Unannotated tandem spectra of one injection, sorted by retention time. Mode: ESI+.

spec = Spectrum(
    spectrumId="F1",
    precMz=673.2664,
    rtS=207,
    peakList=[(181.0486,100),(343.1012,39),(313.0896,18),(331.1525,17),(153.0550,16),(182.0528,14),(332.1515,13),(221.1048,11),(151.0378,11),(343.1589,11),(285.1692,10),(199.0596,10),(477.6851,9),(421.1614,9)]
)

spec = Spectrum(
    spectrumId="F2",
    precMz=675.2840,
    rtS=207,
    peakList=[(151.0388,100),(313.0911,55),(181.0499,48),(314.0923,24),(137.0621,21),(327.1567,17),(343.1021,15),(152.0483,11),(125.0587,8),(170.0511,7),(324.0936,7),(345.1594,7),(421.1585,6),(386.1800,6)]
)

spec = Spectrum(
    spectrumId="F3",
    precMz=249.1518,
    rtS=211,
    peakList=[(232.1420,100),(231.0528,83),(193.1140,80),(229.0746,80),(233.1913,80),(157.1044,73),(125.0260,67),(133.0056,67),(192.9801,67),(230.9833,67),(157.0546,63),(169.0323,63),(215.0568,63),(223.0751,63)]
)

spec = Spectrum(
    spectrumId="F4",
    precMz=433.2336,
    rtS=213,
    peakList=[(307.1684,100),(349.1825,42),(107.0487,35),(361.1787,30),(308.1714,26),(131.0475,22),(188.1118,19),(187.1095,18),(213.1265,14),(105.0700,13),(171.0754,12),(350.1924,12),(189.1273,12),(185.0607,12)]
)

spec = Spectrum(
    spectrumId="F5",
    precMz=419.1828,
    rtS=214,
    peakList=[(205.0860,100),(217.0865,65),(145.0640,53),(235.0941,51),(173.0573,50),(401.1597,44),(265.1073,40),(383.1500,31),(167.0695,28),(247.0948,25),(330.1096,21),(332.1177,19),(266.1078,19),(128.0600,18)]
)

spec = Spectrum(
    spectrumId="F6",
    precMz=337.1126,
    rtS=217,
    peakList=[(335.1838,100),(133.0904,49),(183.1277,39),(178.0569,35),(187.0768,35),(91.0514,33),(186.9300,33),(223.0572,33),(274.1942,33),(281.0445,33),(317.0702,33)]
)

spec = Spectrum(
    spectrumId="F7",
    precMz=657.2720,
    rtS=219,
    peakList=[(181.0495,100),(343.1004,35),(199.0614,14),(339.1613,14),(626.2366,10),(182.0531,10),(241.0653,9),(149.0591,9),(133.0622,8),(283.0783,8),(321.1446,8),(325.0897,8),(239.0785,7),(347.1644,7)]
)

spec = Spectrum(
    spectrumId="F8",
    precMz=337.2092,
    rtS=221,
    peakList=[(335.1819,100),(275.0873,55),(165.1237,47),(230.0808,47),(261.2580,45),(300.1848,45),(335.2188,45),(197.0978,43),(225.1467,43),(249.0669,43),(285.0586,43),(294.0847,40),(305.1342,40),(314.9358,40)]
)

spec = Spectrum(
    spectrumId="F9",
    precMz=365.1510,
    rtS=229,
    peakList=[(363.2102,100),(138.1025,71),(235.1324,66),(229.1258,63),(255.0292,63),(138.0652,60),(167.0762,60),(243.0976,60),(271.1217,60),(363.1736,60),(171.0962,57),(239.0876,57),(314.0720,57),(182.0319,54)]
)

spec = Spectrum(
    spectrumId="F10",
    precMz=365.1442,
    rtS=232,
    peakList=[(363.1838,100),(363.2105,50),(345.2333,44),(283.1150,35),(307.1483,34),(151.0414,32),(95.0499,31),(267.1555,31),(223.1316,29),(243.0936,29),(194.0921,28),(199.0929,28),(243.8577,28),(139.1100,26)]
)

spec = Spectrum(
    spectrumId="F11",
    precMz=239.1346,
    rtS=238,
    peakList=[(163.0752,100),(105.0332,43),(164.0777,12),(237.1042,6),(106.0363,3)]
)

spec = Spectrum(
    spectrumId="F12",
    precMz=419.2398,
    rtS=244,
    peakList=[(401.2131,100),(245.1380,76),(227.1275,70),(213.1113,52),(383.2047,26),(402.2166,23),(231.1240,19),(384.2091,18),(228.1269,17),(417.1872,17),(419.2372,16),(157.0841,16),(261.1088,11),(123.0399,11)]
)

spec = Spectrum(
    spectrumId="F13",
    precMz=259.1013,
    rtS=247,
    peakList=[(257.2489,100),(103.0726,38),(183.1710,34),(139.1067,31),(221.0754,31),(235.1202,31),(243.2062,31),(153.1280,29),(162.0343,29),(189.1658,29),(194.9434,29),(239.1646,29),(225.1538,22)]
)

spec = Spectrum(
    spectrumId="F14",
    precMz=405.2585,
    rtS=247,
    peakList=[(387.2354,100),(245.1390,39),(388.2403,22),(369.2288,20),(171.1031,20),(217.1426,18),(227.1264,17),(389.2413,15),(189.1080,13),(97.0988,9),(199.1313,8),(385.2678,8),(362.0266,7),(367.2085,7)]
)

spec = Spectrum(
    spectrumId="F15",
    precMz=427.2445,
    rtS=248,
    peakList=[(425.2538,100),(369.2114,65),(391.2171,65),(425.2122,65),(175.1456,53),(197.0923,53),(231.0469,53),(133.0975,49),(169.0506,49),(207.0681,49),(233.0852,49),(295.1866,49),(160.0815,47),(176.1178,44)]
)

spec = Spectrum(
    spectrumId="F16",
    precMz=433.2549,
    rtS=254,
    peakList=[(245.1387,100),(227.1277,64),(415.2321,60),(397.2202,35),(246.1451,21),(171.1030,16),(228.1314,14),(117.0708,13),(416.2371,12),(125.0938,12),(189.1103,10),(176.9525,8),(105.0720,8),(245.0980,8)]
)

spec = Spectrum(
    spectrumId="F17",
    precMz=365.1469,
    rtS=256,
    peakList=[(243.9384,100),(309.0992,100),(187.0743,82),(330.1852,82),(123.0797,79),(165.0931,75),(224.0413,75),(252.9791,75),(301.0086,75),(282.1190,71),(230.1140,68),(305.0856,68)]
)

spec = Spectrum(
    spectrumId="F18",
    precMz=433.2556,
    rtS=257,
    peakList=[(227.1282,100),(415.2311,80),(245.1379,54),(397.2196,27),(228.1297,17),(416.2345,14),(433.2531,12),(189.1083,11),(246.1417,10),(107.0848,7),(171.0983,7),(125.0963,7),(417.2421,7),(172.1040,7)]
)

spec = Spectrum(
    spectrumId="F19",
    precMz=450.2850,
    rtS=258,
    peakList=[(415.2313,100),(227.1265,81),(245.1364,59),(397.2207,59),(228.1309,17),(416.2343,14),(97.0999,13),(107.0840,10),(398.2261,10),(135.0796,9),(109.0648,8),(209.0439,8),(393.0515,8),(190.1076,8)]
)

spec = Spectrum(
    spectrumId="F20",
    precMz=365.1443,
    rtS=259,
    peakList=[(363.2053,100),(237.1058,40),(145.1024,38),(125.0972,34),(160.1090,32),(275.1696,32),(153.0614,30),(236.0355,30),(263.1971,30),(301.1913,30),(317.0597,30),(135.1188,29),(137.1299,29),(167.0709,29)]
)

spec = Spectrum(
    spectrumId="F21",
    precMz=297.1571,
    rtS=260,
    peakList=[(107.0495,100),(257.2473,48),(133.0645,21),(108.0520,16),(275.2621,15),(239.2388,13),(258.2515,12),(276.0919,12),(277.2183,11),(171.1274,9),(183.1010,9),(119.0894,9),(131.1049,9),(252.0673,9)]
)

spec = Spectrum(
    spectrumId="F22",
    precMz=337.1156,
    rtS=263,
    peakList=[(335.1851,100),(215.0307,71),(189.1221,68),(302.1377,68),(309.1447,62),(239.0600,59),(321.1976,59)]
)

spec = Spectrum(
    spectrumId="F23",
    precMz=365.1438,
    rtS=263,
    peakList=[(363.2060,100),(123.0393,73),(93.0697,47),(363.1797,45),(349.1996,43),(165.0829,41),(223.1346,41),(138.1283,39),(197.1118,39),(252.1292,39),(221.0754,37),(329.1889,37),(127.1120,35),(349.2291,35)]
)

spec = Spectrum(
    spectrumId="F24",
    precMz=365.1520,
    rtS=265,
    peakList=[(163.1447,100),(165.9679,96),(243.1070,96),(250.0060,92),(151.0757,79),(363.2131,79),(363.1707,54)]
)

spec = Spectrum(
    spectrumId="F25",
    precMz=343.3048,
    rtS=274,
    peakList=[(240.2318,100),(241.2353,24),(163.0752,13),(105.0336,4),(164.0814,3)]
)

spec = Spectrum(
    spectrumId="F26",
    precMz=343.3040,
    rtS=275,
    peakList=[(240.2319,100),(163.0752,19),(241.2339,16),(105.0330,6),(164.0790,3)]
)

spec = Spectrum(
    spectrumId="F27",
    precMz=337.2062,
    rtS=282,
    peakList=[(335.2212,100),(335.1908,58),(322.1960,42),(209.0726,41),(271.0811,41),(294.1017,39),(199.0929,37),(235.0775,37),(143.0882,34),(293.8972,34),(331.3965,34),(335.0621,34),(301.0914,32)]
)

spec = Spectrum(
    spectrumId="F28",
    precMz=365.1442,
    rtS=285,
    peakList=[(363.2093,100),(289.1785,84),(213.0439,78),(309.1445,69),(333.2084,69),(345.1703,69),(236.1332,66),(241.1794,66),(348.1984,66),(199.0283,63),(268.1312,63),(237.0323,59)]
)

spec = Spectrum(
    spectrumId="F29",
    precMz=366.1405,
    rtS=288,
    peakList=[(366.1390,100),(195.1071,52),(321.2367,52),(212.0585,50),(343.1714,46),(261.0395,40),(208.1050,37),(224.0978,37),(305.1655,37),(364.2162,37),(133.0995,35)]
)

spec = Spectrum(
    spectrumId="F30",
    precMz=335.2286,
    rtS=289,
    peakList=[(149.0590,100),(333.2040,100),(136.1168,96),(179.1145,96),(168.1392,92),(215.1385,92),(146.0139,88),(225.1556,85),(243.0976,85),(290.1497,81),(169.0634,77),(246.1137,73),(292.0765,73),(325.6668,73)]
)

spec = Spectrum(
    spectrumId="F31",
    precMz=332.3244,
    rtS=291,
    peakList=[(149.0594,100),(270.2730,30),(324.1833,24),(106.0034,21),(196.9946,21),(185.1158,19),(201.1433,19),(294.2177,19),(330.1528,19),(169.0867,18),(189.1084,18),(221.1138,18),(277.2184,18),(291.9373,18)]
)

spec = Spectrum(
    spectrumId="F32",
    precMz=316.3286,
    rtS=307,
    peakList=[(300.2874,100),(149.0618,58),(282.2826,40),(119.0850,32),(169.1228,29),(243.1378,29),(200.1349,28),(105.0362,27),(265.1801,27),(314.2939,27),(280.1921,26),(177.0908,24),(177.1244,24)]
)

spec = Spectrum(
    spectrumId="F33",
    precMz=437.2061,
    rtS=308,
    peakList=[(225.0303,100),(260.2466,100),(199.0648,92),(417.0243,92),(153.0934,89),(174.8930,89),(235.1750,89),(333.2050,89),(369.2074,89),(159.9732,85),(227.0569,85),(340.2020,85),(109.1043,81),(119.0851,81)]
)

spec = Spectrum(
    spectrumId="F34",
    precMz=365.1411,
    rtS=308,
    peakList=[(162.1001,100),(270.1045,96),(96.0488,88),(110.9729,88),(248.1264,85),(349.2381,81),(137.0229,77),(266.1556,77),(212.9367,73),(221.8771,73),(223.1316,73),(335.0074,73),(347.2976,73)]
)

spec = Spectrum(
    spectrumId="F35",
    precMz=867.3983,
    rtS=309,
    peakList=[(453.1664,100),(454.1712,26),(455.1697,23),(456.1678,8),(437.1890,7),(279.0851,4),(121.0654,4),(227.0510,4),(452.2611,4),(393.1816,4),(362.0793,4),(159.0592,4),(189.0919,4),(189.1384,4)]
)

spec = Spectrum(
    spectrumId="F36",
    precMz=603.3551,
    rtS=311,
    peakList=[(415.2295,100),(227.1266,69),(397.2233,63),(416.2370,37),(585.3246,32),(567.3166,31),(586.3296,31),(125.0961,27),(549.3118,24),(568.3176,23),(399.2217,20),(228.1288,19),(97.1008,12),(550.2946,10)]
)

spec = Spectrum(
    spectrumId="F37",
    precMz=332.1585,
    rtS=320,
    peakList=[(149.0596,100),(105.0336,22),(150.0629,15),(291.1090,3)]
)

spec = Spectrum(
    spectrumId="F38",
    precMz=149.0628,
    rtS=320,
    peakList=[(149.0595,100),(105.0333,30),(106.0384,6),(105.0679,5)]
)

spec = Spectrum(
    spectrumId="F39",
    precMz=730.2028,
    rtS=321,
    peakList=[(416.0662,100),(434.0768,88),(149.0577,25),(215.0203,15),(337.1010,14),(435.0801,13),(417.0704,12),(284.0727,8),(393.7220,8),(418.0632,8),(105.0340,7),(197.0118,7),(287.1773,7),(394.2903,7)]
)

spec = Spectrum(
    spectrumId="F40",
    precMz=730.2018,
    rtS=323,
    peakList=[(434.0771,100),(416.0631,45),(435.0781,24),(149.0603,20),(417.0665,15),(267.0491,14),(197.0130,11),(105.0324,10),(178.9995,7),(337.1017,7),(245.1447,6),(269.1512,6),(438.0611,6),(488.2501,6)]
)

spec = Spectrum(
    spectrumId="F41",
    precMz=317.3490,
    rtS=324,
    peakList=[(149.0589,100),(105.0331,26),(150.0614,15),(132.9850,5),(107.0848,4),(115.9599,4),(151.9860,3),(179.0399,3),(251.1537,3),(273.2930,3),(315.3098,3),(107.0272,3),(149.1642,3),(106.0811,3)]
)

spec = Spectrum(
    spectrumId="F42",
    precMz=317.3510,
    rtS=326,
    peakList=[(149.0594,100),(150.0634,24),(105.0335,18),(141.9577,10),(226.1233,8),(169.1281,6),(201.0756,6),(116.0821,6),(179.1491,5),(181.1638,5),(212.0876,5),(223.1762,5),(107.0869,5),(298.3139,5)]
)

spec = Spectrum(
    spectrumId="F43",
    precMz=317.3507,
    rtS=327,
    peakList=[(149.0597,100),(150.0628,69),(105.0343,37),(151.1440,27),(149.1318,21),(213.1107,21),(171.1351,19),(207.0279,19),(248.1170,18),(279.2290,18),(245.2210,17),(259.1765,17),(125.1283,16),(153.1303,16)]
)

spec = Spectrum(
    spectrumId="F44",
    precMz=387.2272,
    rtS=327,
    peakList=[(191.1062,100),(237.1481,67),(192.1093,22),(238.1528,15),(173.0963,13),(147.0793,11),(108.0519,9),(135.0784,9),(371.2156,9),(149.0916,8),(133.0622,7),(137.0903,6),(201.1463,6),(127.1110,6)]
)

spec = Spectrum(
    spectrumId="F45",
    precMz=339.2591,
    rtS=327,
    peakList=[(337.1023,100),(141.9536,8),(253.1052,7),(337.1975,6),(212.0860,5),(213.0874,4),(312.1651,4),(320.2823,4),(184.0545,4),(98.9719,4),(125.9748,4),(303.1889,4),(128.9669,3),(209.0582,3)]
)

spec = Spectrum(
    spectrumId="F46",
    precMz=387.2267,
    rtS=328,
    peakList=[(191.1060,100),(237.1479,63),(173.0943,26),(107.0498,16),(192.1091,16),(135.0795,11),(158.0736,10),(385.2715,9),(128.0646,7),(246.1387,7),(237.2008,7),(238.1491,7),(350.1899,7),(371.3000,7)]
)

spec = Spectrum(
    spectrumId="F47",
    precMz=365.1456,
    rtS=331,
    peakList=[(315.1196,100),(104.9926,92),(294.9823,92),(151.1124,85),(161.9914,85),(225.1409,85),(229.1260,81),(237.2132,81),(139.1466,77),(251.0635,77),(275.0348,77),(340.2243,77),(142.0083,73),(227.1770,73)]
)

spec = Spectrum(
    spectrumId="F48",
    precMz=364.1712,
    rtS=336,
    peakList=[(243.1040,100),(112.0858,45),(215.1095,44),(254.1126,44),(228.9635,42),(330.6842,40),(121.0939,38),(177.0505,38),(211.1275,38),(250.0910,36),(210.0744,35)]
)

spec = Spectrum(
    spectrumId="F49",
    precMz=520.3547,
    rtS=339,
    peakList=[(104.1070,100),(184.0733,79),(124.9988,49),(517.3112,35),(502.3244,33),(251.1278,28),(163.0775,24),(205.1187,23),(98.9878,22),(258.1182,22),(329.2538,21),(466.2227,20),(503.3412,20),(252.1370,19)]
)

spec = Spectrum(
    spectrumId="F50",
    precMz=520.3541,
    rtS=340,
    peakList=[(184.0731,100),(517.3120,89),(446.1471,49),(125.0026,37),(231.1586,36),(259.2054,34),(365.2300,34),(312.6994,33),(417.8937,33),(135.0796,31),(397.1457,31),(517.3649,31),(166.0601,30),(372.1280,30)]
)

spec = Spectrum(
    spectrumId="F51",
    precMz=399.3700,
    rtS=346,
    peakList=[(296.2939,100),(299.1662,13),(297.2969,13),(129.0777,9),(246.1139,9),(91.0546,9),(259.2439,8),(325.8752,8),(379.6871,8),(153.0837,8),(187.9973,8),(297.1647,8),(379.2998,8),(379.1476,7)]
)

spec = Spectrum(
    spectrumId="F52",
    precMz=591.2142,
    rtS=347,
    peakList=[(307.0923,100),(308.0954,28),(554.3460,13),(309.0991,7),(193.1212,7),(301.0916,7),(151.9788,6),(191.1783,6),(143.0788,6),(281.1683,6),(265.1772,6),(269.2069,6),(237.1122,6),(325.1041,6)]
)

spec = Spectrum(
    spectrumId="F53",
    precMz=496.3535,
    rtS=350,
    peakList=[(184.0731,100),(104.1070,72),(478.3271,34),(479.3311,33),(124.9979,30),(463.2979,24),(493.3170,21),(226.1473,16),(307.1938,16),(123.0797,15),(166.0602,15),(361.2875,15),(221.1582,15),(460.3260,15)]
)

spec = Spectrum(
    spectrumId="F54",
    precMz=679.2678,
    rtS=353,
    peakList=[(337.1034,100),(365.1342,63),(338.1108,37),(366.1396,18),(336.2094,12),(317.1743,11),(336.0709,10),(485.2805,9),(329.2322,9),(341.2044,9),(353.1391,9),(115.0924,8),(229.1679,8),(253.9445,8)]
)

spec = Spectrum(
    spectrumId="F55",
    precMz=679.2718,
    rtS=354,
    peakList=[(337.1038,100),(365.1346,84),(366.1371,27),(338.1082,23),(341.2373,12),(357.2985,9),(337.0252,8),(337.1958,8),(367.1362,8),(519.3411,8),(95.0868,7),(134.9942,7),(535.3705,7),(591.2413,7)]
)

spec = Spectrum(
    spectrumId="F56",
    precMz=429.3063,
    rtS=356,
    peakList=[(182.1151,100),(427.1016,70),(196.0903,57),(105.0321,50),(141.0882,42),(349.1121,42),(279.1351,40),(131.0867,38),(244.8897,37),(285.0991,35),(99.0393,33),(253.1817,33),(319.0599,33),(426.2262,33)]
)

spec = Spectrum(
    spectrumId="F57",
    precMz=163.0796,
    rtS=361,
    peakList=[(163.0757,100),(105.0326,84),(106.0361,12),(97.9894,5),(121.0632,5),(105.9686,4)]
)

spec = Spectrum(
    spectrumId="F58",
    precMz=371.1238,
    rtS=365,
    peakList=[(163.0756,100),(105.0334,68),(368.1425,14),(164.0805,14),(369.2303,12),(353.7071,10),(340.1213,10),(309.0817,9),(310.0856,9),(369.1195,9),(247.0065,8),(258.0032,8),(293.0295,8),(298.0460,8)]
)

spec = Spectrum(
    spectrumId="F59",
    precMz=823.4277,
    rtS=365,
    peakList=[(481.2553,100),(365.1360,46),(482.2578,37),(366.1414,8),(479.0638,5),(331.2010,5),(136.9298,5),(105.0303,5),(159.0868,5),(362.1096,4),(485.0352,4),(227.1268,4),(399.9398,4),(474.9041,4)]
)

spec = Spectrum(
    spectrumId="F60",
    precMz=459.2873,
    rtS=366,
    peakList=[(191.1060,100),(163.0751,31),(135.0799,19),(310.0468,15),(105.0355,15),(414.0733,14),(338.0464,13),(173.0936,12),(309.0887,12),(323.1615,11),(334.0144,11),(309.2076,9),(192.1087,8),(174.0985,8)]
)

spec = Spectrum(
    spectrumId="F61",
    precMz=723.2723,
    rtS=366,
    peakList=[(381.1089,100),(382.1140,40),(383.1066,16),(365.1423,9),(384.1112,8),(227.1498,6),(239.1645,6),(105.0373,5),(216.2159,5),(721.4634,5),(107.0848,5),(297.9876,5),(379.2337,5),(423.2388,5)]
)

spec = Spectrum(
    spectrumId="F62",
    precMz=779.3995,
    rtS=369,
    peakList=[(365.1346,100),(366.1363,42),(437.2290,17),(367.1346,13),(102.0052,10),(777.4134,8),(346.1945,8),(581.5833,8),(306.1736,7),(244.0533,7),(251.1547,7),(311.0527,7),(503.2161,7),(131.0844,7)]
)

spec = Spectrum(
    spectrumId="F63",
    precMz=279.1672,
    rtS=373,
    peakList=[(149.0230,100),(167.0325,15),(150.0236,12),(121.0275,11),(141.1329,6),(167.9176,6),(125.1284,6),(261.1616,6),(263.2316,6),(231.9392,5),(235.8524,5),(247.9825,5),(263.2090,5),(119.0829,5)]
)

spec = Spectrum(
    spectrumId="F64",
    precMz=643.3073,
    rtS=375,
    peakList=[(365.1355,100),(366.1391,16),(641.3419,12),(625.4705,11),(312.2179,10),(107.0478,9),(248.1609,8),(365.0476,8),(603.2468,8),(163.0775,8),(275.1599,8),(325.9970,8),(571.8243,8),(601.3341,8)]
)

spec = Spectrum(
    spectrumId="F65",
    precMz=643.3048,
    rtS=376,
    peakList=[(365.1367,100),(366.1386,27),(619.5667,10),(453.2682,8),(123.1150,7),(159.1245,6),(437.3770,6),(167.9873,6),(235.0563,6),(337.1124,6),(381.1412,6),(406.8120,6),(203.8536,6),(210.9282,6)]
)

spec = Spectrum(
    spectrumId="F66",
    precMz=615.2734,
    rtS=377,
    peakList=[(337.1048,100),(338.1081,23),(301.1391,17),(423.2288,13),(613.3652,13),(339.1081,11),(268.1479,9),(266.1040,8),(277.2120,8),(177.0876,7),(423.2802,7),(437.2140,7),(596.7315,7),(209.1016,7)]
)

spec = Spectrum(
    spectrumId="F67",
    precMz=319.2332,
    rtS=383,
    peakList=[(111.0442,100),(164.0627,83),(253.1310,77),(303.2134,77),(315.8787,70),(195.1766,63),(217.1130,63),(317.2068,43)]
)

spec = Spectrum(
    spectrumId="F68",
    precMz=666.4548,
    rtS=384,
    peakList=[(184.0718,100),(124.9981,17),(185.0662,15),(375.2409,10),(261.1294,10),(346.9235,10),(177.1244,9),(215.0685,9),(320.1614,9),(431.2811,9),(98.9846,9),(291.1191,9),(294.0096,9),(144.0673,9)]
)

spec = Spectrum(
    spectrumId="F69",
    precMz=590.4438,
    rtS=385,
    peakList=[(573.3997,100),(291.2268,45),(574.3981,37),(133.0871,34),(247.2036,30),(279.1681,25),(447.2476,25),(366.2717,23),(119.0547,22),(191.0682,21),(147.0488,20),(489.3269,20),(531.0914,20),(104.0616,19)]
)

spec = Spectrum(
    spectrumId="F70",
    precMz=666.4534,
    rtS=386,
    peakList=[(184.0728,100),(125.0001,21),(283.2756,10),(398.1804,10),(447.2773,10),(483.2897,10),(566.4835,10),(245.1384,10),(319.0809,10),(364.7779,10),(664.4962,10),(370.2396,9),(98.9818,8),(157.0820,8)]
)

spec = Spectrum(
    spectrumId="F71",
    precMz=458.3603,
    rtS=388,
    peakList=[(315.1788,100),(441.3172,73),(316.1836,24),(133.0839,21),(442.3229,21),(291.2329,13),(161.0966,13),(165.0870,11),(317.1889,10),(177.1045,9),(335.2501,9),(432.8346,7),(252.0216,6),(332.2292,6)]
)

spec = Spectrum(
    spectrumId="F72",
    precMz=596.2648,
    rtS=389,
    peakList=[(163.0745,100),(193.0854,40),(149.0599,37),(341.1029,36),(105.0325,26),(399.1398,17),(164.0788,16),(370.1298,15),(221.1190,11),(177.0925,10),(177.1151,10),(578.3746,9),(579.2164,9),(118.0631,9)]
)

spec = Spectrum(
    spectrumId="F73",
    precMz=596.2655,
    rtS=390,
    peakList=[(163.0747,100),(149.0597,54),(341.1010,39),(193.0841,38),(194.0915,24),(221.1182,21),(150.0681,21),(359.1057,19),(105.0330,17),(342.1017,17),(399.1421,15),(369.1328,12),(222.1230,12),(295.6995,11)]
)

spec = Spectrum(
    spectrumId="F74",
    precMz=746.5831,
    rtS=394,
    peakList=[(729.5277,100),(133.0869,73),(730.5420,69),(744.4083,69),(227.2338,56),(233.1367,53),(97.0999,49),(409.2013,49),(677.4172,49),(259.0390,47),(566.4695,47),(242.1408,44),(377.2387,44),(451.2175,44)]
)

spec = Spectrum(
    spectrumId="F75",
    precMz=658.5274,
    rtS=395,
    peakList=[(641.4839,100),(642.4854,86),(133.0860,79),(459.2787,70),(227.2417,67),(265.1713,58),(303.2341,53),(266.2108,51),(349.2605,51),(414.8835,51),(599.1666,51),(111.9868,49),(205.0646,49),(352.2467,49)]
)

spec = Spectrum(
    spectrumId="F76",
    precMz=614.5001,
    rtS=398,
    peakList=[(597.4567,100),(598.4547,38),(221.1351,31),(177.1150,30),(415.2576,26),(163.1497,21),(464.2158,20),(315.2906,20),(91.0553,18),(221.1581,18),(425.3398,18),(117.0738,16),(133.0823,16),(429.2934,16)]
)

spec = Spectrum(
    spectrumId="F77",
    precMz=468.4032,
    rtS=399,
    peakList=[(451.3610,100),(133.0846,45),(283.1741,27),(221.1389,22),(257.2461,20),(362.2225,20),(301.2723,17),(177.1129,16),(452.3638,13),(239.1451,11),(407.3396,11),(370.7411,11),(243.1535,10),(461.8322,10)]
)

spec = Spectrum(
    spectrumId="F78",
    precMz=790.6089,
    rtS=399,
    peakList=[(773.5521,100),(325.2940,50),(774.5580,50),(266.1622,48),(119.0851,46),(165.0855,46),(239.1492,46),(554.4488,46),(240.0940,44),(315.2712,44),(423.2186,44),(708.5031,44),(184.0816,42),(322.0854,40)]
)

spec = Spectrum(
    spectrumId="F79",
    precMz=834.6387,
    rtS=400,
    peakList=[(817.5901,100),(500.3492,65),(315.2902,60),(273.0369,52),(832.5327,52),(294.8831,50),(345.9246,50),(474.9433,50),(637.7522,46),(115.0732,44),(419.2158,44),(396.9121,42),(461.3760,42),(577.4960,42)]
)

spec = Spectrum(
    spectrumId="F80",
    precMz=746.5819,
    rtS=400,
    peakList=[(729.5325,100),(177.1116,43),(634.1776,36),(125.0995,30),(730.5339,29),(362.9275,28),(365.1428,28),(120.8774,26),(667.0515,26),(323.1140,24),(359.3270,24),(131.0799,22),(141.0929,22),(539.2556,22)]
)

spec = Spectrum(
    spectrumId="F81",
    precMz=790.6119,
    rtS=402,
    peakList=[(148.1212,100),(774.5638,96),(183.2113,89),(315.2888,86),(773.5635,86),(177.0843,79),(607.2675,79),(179.1065,75),(517.3177,75),(111.0819,71),(174.9930,71),(201.1122,71),(226.2130,71),(306.1006,71)]
)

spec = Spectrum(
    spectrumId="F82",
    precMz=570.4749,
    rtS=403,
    peakList=[(553.4276,100),(371.2281,80),(554.4351,67),(373.2334,31),(133.0848,25),(372.2261,24),(271.2706,24),(409.3139,23),(555.4382,20),(359.2239,18),(265.1656,18),(117.0888,16),(183.1091,16),(214.9724,16)]
)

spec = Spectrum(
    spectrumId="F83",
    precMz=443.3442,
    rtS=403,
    peakList=[(141.1129,100),(159.1181,47),(203.1445,44),(240.1864,44),(422.1740,44),(135.1166,39),(167.0659,37),(110.9750,35),(406.1745,35),(208.0161,34),(115.9814,32),(145.0617,32),(200.1379,32),(258.2332,32)]
)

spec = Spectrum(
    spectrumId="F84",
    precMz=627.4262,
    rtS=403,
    peakList=[(325.1979,100),(326.2015,20),(429.3717,9),(197.0392,6),(568.7573,6),(208.0591,5),(290.9632,5),(437.3013,5),(315.1900,5),(343.2157,5),(439.3534,5),(327.1920,5),(337.0965,4),(467.3815,4)]
)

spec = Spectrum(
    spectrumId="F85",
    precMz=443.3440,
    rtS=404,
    peakList=[(141.1137,100),(341.2186,66),(105.0272,60),(208.1366,60),(383.3022,57),(183.1602,54),(299.2658,54),(371.9670,54),(431.2358,54),(441.3333,51)]
)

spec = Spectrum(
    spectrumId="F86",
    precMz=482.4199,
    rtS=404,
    peakList=[(465.3759,100),(283.1762,86),(177.1121,28),(133.0835,23),(466.3831,21),(183.2129,19),(221.1345,18),(265.1608,14),(284.1753,13),(239.1492,12),(111.9675,11),(264.9181,9),(207.0366,9),(377.3257,9)]
)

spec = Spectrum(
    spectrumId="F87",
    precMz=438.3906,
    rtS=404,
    peakList=[(239.1478,100),(421.3513,74),(422.3531,29),(133.0860,19),(177.1181,11),(183.2106,10),(423.3657,9),(240.1505,9),(163.1523,8),(115.0540,8),(340.2107,7),(348.1320,7),(299.1971,7),(323.1282,7)]
)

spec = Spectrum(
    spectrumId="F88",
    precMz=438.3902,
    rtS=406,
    peakList=[(239.1485,100),(421.3518,81),(422.3516,25),(133.0844,22),(240.1506,19),(177.1100,10),(221.1377,8),(151.0961,7),(178.1155,6),(243.1442,6),(124.0809,6),(183.2087,6),(113.1374,5),(125.0995,5)]
)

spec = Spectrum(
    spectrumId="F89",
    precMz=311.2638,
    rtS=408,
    peakList=[(309.1270,100),(297.2456,87),(247.2390,74),(279.2313,59),(105.0679,54),(229.0807,50),(244.0937,50),(278.0976,50),(280.0425,50),(109.1002,46),(165.1621,46),(245.1043,46),(125.0572,41),(151.1050,41)]
)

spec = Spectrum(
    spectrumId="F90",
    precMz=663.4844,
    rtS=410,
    peakList=[(660.5078,100),(659.5062,57),(661.4442,43),(643.4919,42),(643.0596,40),(267.1944,38),(373.7211,35),(221.1462,34),(325.1933,34),(401.2050,34),(179.1410,32),(193.1237,32),(231.0618,32),(355.2117,32)]
)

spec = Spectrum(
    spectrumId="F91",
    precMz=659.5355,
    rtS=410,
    peakList=[(641.4777,100),(133.0862,45),(643.4801,40),(337.1012,37),(183.2156,31),(642.4869,30),(223.2355,29),(351.1577,24),(207.0594,23),(561.4220,23),(165.0240,22),(345.2479,22),(353.2098,22),(545.0182,22)]
)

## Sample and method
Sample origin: Homo sapiens
Mass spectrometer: maXis
Preparation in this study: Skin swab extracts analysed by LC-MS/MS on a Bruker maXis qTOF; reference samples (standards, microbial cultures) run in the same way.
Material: skin swab
Data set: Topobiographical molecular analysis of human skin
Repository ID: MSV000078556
